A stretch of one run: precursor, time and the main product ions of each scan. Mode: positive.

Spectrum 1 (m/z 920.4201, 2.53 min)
mz,intensity
184.0729,9
532.3760,15
550.3856,94
594.1633,7
625.3173,17
625.4493,11
638.1578,27
656.1704,33
686.4407,19
920.4162,100

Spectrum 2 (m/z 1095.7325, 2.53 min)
mz,intensity
532.3746,7
546.3551,7
550.3871,46
572.3687,8
594.1707,6
638.1564,8
656.1679,77
686.4487,7
920.4140,100
1095.7279,93

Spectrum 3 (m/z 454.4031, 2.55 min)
mz,intensity
177.1122,4
195.1235,4
239.1490,100
240.1525,11
241.1532,13
435.3686,48
437.3748,10
452.3948,87
454.4010,27

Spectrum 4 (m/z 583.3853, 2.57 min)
mz,intensity
195.0361,17
219.1746,100
371.0559,14
389.0668,7
457.3516,5
513.2952,30
525.3755,12
572.3688,68
583.3856,57

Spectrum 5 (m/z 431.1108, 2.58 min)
mz,intensity
177.1136,4
195.0355,32
195.1228,100
237.0824,52
391.3432,67
408.3665,27

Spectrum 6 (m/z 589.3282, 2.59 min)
mz,intensity
59.0636,37
195.0362,5
195.1214,4
201.0417,2
237.0832,6
391.3459,12
395.0733,7
408.3648,7
435.3701,2
589.3289,100

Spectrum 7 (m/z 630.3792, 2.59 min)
mz,intensity
100.1123,6
119.0858,3
391.3426,7
395.0748,7
397.2020,4
408.3688,3
531.2740,23
589.3259,100
630.3795,40

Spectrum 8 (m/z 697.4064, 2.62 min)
mz,intensity
525.1807,8
581.2429,35
637.3050,100
695.3612,7

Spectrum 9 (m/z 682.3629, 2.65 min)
mz,intensity
545.3106,6
581.2441,7
614.1909,6
616.1742,7
619.1872,7
637.3063,13
638.3102,6
674.4602,12
679.4207,100
682.3643,75

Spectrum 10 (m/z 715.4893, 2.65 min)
mz,intensity
581.2465,17
614.1777,5
616.1748,8
619.1945,5
637.3076,31
673.1439,6
674.4409,5
679.4166,83
682.3648,100
715.4922,28

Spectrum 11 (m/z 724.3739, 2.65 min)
mz,intensity
88.0767,9
581.2449,15
616.1763,12
637.3112,23
674.4474,7
679.4175,83
682.3652,87
715.1654,9
715.4884,39
724.3777,100

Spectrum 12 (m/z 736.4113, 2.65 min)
mz,intensity
100.1131,9
581.2432,1
616.1757,2
637.3049,3
673.1441,2
679.4197,9
682.3640,13
715.4859,5
724.3773,18
736.4120,100

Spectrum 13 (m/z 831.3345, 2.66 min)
mz,intensity
195.0360,100
679.4183,3
682.3611,4
724.3749,7
736.2798,3
736.4116,62
831.3364,95

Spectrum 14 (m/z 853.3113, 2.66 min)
mz,intensity
195.0361,32
217.0181,30
617.1817,3
659.2881,41
724.3688,2
736.4113,18
831.3348,54
853.3173,100

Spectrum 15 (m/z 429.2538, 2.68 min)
mz,intensity
295.1943,60
313.2048,64
331.2164,7
353.2663,15
369.2314,16
369.2971,25
411.3474,3
429.2522,100

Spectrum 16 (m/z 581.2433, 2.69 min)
mz,intensity
184.0726,13
337.0210,3
520.3782,8
525.1772,9
538.3885,100
581.2410,45

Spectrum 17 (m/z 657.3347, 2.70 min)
mz,intensity
525.1808,8
538.3864,24
557.1642,5
581.2431,31
581.3623,3
583.2495,3
584.2516,10
616.1779,100
640.3152,32
657.3399,7

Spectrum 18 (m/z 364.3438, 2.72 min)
mz,intensity
89.0609,14
133.0855,3
151.0961,88
315.2799,5
337.2927,100
347.3157,15
355.2748,50
364.3417,9

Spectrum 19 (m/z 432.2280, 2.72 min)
mz,intensity
195.0351,4
217.0173,100
295.1950,3
313.2043,3
337.2925,12
355.2746,12
411.0499,16

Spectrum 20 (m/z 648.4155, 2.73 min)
mz,intensity
184.0729,24
250.9941,17
269.0042,23
325.0324,15
489.2232,68
508.3751,68
563.2621,100
623.2817,53
623.4117,20
648.4197,56

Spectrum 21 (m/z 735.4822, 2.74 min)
mz,intensity
295.1932,11
313.2040,11
353.2679,100
387.2423,12
617.1784,20
625.4763,11
683.5399,14
699.5127,24
727.6033,47
735.4893,96

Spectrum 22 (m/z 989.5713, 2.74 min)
mz,intensity
295.1963,14
313.2054,23
369.2330,12
429.2530,100
607.4610,11
625.4708,12
659.2865,11
699.5101,41
735.4906,13
759.5284,83

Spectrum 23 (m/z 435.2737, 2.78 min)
mz,intensity
195.0354,4
301.2120,6
314.9871,3
352.2000,3
353.2668,100
375.2483,22

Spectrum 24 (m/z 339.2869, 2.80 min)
mz,intensity
69.0722,2
239.2372,11
256.9639,3
257.2461,3
265.2524,3
274.9762,5
313.2749,52
331.2156,3
331.2877,8
339.2898,100

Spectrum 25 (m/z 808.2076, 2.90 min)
mz,intensity
538.3872,25
614.1817,96
808.2109,100

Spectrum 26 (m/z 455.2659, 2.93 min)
mz,intensity
321.2112,14
339.2227,11
379.2274,8
379.2830,100
395.2488,5
455.2696,15

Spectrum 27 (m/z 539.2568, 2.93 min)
mz,intensity
159.0800,25
184.0731,18
321.2116,32
339.2222,39
379.2283,8
379.2836,100
395.2486,10
455.2679,42
521.3760,8
539.2564,40

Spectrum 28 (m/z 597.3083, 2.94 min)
mz,intensity
59.0639,16
159.0797,8
184.0721,13
321.2115,8
379.2841,31
455.2682,21
483.1937,13
539.2590,63
539.3893,100
597.3096,95

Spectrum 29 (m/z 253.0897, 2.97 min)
mz,intensity
59.0637,34
116.9685,29
195.0366,100
237.0830,5
253.0904,7

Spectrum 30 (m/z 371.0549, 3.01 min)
mz,intensity
116.9684,10
184.8556,5
195.0358,92
268.9500,10
310.9976,13
329.0079,25
353.0441,6
355.0692,5
371.0544,100

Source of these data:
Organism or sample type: Mus musculus
Sample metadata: time: 10.3 months of age; method: QTOF positive mode; material: plasma; treatment: western diet (maternal)
Data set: Metabolomics Workbench ST000779 - GNPS - Lipidomics pilot project for mice exposure to bisphenol A and high fat diets
Keywords: Metabolomics Workbench, ST000779, MS analysis
